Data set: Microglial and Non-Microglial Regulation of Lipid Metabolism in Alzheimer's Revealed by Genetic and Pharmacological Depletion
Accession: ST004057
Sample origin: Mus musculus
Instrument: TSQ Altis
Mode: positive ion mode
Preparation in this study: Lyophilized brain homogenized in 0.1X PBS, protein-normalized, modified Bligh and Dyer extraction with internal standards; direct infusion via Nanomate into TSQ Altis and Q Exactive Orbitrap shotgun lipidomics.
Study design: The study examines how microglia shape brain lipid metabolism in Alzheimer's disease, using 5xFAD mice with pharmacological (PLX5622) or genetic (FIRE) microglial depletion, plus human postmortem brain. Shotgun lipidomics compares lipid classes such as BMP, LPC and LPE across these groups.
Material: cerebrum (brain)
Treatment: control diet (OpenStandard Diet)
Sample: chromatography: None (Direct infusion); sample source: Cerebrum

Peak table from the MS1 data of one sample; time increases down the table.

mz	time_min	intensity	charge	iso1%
645.0	6.43	2.2e5	-	-
982.4	6.43	2.1e5	-	-
633.1	6.44	2.9e5	-	-
892.3	6.44	2.7e5	-	-
627.0	6.44	2.4e5	-	-
987.1	6.44	1.9e5	-	-
993.0	6.44	1.8e5	-	-
677.3	6.45	4.8e5	-	-
977.7	6.45	2.4e5	-	-
898.7	6.47	3.3e5	-	-
607.5	6.47	2.3e5	-	-
703.9	6.47	2.3e5	-	-
956.6	6.47	1.9e5	-	-
998.1	6.48	5.1e5	1	78
912.1	6.48	2.4e5	-	-
874.7	6.48	2.2e5	-	-
959.1	6.48	1.9e5	-	-
923.6	6.49	3.0e5	-	-
719.3	6.49	2.4e5	-	-
624.6	6.49	2.3e5	-	-
984.5	6.49	2.2e5	-	-
908.3	6.49	2.1e5	-	-
637.6	6.51	2.5e5	-	-
845.4	6.51	2.3e5	-	-
983.4	6.51	1.8e5	-	-
717.3	6.52	3.4e5	-	-
997.7	6.52	2.2e5	-	-
953.9	6.52	2.1e5	-	-
947.4	6.52	2.1e5	-	-
885.1	6.52	1.9e5	-	-
977.3	6.52	1.9e5	-	-
648.8	6.52	1.8e5	-	-
715.3	6.53	4.1e5	-	-
936.4	6.53	2.4e5	-	-
655.4	6.53	2.4e5	-	-
621.6	6.53	2.4e5	-	-
643.8	6.53	2.2e5	-	-
921.6	6.53	2.0e5	-	-
980.6	6.53	1.8e5	-	-
979.6	6.53	1.8e5	-	-
946.8	6.55	2.2e5	-	-
689.9	6.55	2.2e5	-	-
975.9	6.55	2.1e5	-	-
938.0	6.55	2.0e5	-	-
949.3	6.55	1.9e5	-	-
920.1	6.55	1.9e5	-	-
907.7	6.56	2.6e5	-	-
955.6	6.56	2.5e5	-	-
905.4	6.56	2.3e5	-	-
928.7	6.56	2.3e5	-	-
713.2	6.56	2.2e5	-	-
992.4	6.56	1.9e5	-	-
610.1	6.56	1.8e5	-	-
962.2	6.56	1.8e5	1	96
625.7	6.56	1.8e5	-	-
623.7	6.57	2.5e5	-	-
879.2	6.57	2.4e5	-	-
975.5	6.57	2.2e5	-	-
960.8	6.57	2.2e5	-	-
959.9	6.57	2.0e5	-	-
641.9	6.57	1.8e5	-	-
667.5	6.59	4.0e5	-	-
860.9	6.59	3.4e5	-	-
665.1	6.59	2.4e5	-	-
989.2	6.59	2.4e5	-	-
919.2	6.59	2.1e5	-	-
951.6	6.59	2.1e5	-	-
986.2	6.59	1.9e5	-	-
939.1	6.59	1.9e5	-	-
913.7	6.60	6.0e5	-	-
651.6	6.60	5.5e5	-	-
779.1	6.60	5.1e5	-	-
939.7	6.60	2.9e5	-	-
685.2	6.60	2.7e5	-	-
647.1	6.60	2.4e5	-	-
965.0	6.60	2.3e5	-	-
924.6	6.60	2.1e5	-	-
640.0	6.60	2.0e5	-	-
890.0	6.60	1.9e5	-	-
747.1	6.61	5.9e5	1	63
826.4	6.61	3.1e5	-	-
630.6	6.61	2.8e5	-	-
875.8	6.61	2.5e5	-	-
613.1	6.61	2.5e5	-	-
874.1	6.61	2.3e5	-	-
980.0	6.61	2.0e5	-	-
945.5	6.61	2.0e5	-	-
620.7	6.61	1.9e5	-	-
920.6	6.61	1.9e5	-	-
981.0	6.63	2.3e5	-	-
749.9	6.64	2.6e5	-	-
721.7	6.64	2.4e5	-	-
862.8	6.64	2.3e5	-	-
665.7	6.64	2.1e5	-	-
992.7	6.64	2.0e5	-	-
897.2	6.65	2.5e5	-	-
944.1	6.65	2.2e5	-	-
978.3	6.67	2.2e5	-	-
621.3	6.68	3.1e5	-	-
825.9	6.68	3.1e5	-	-
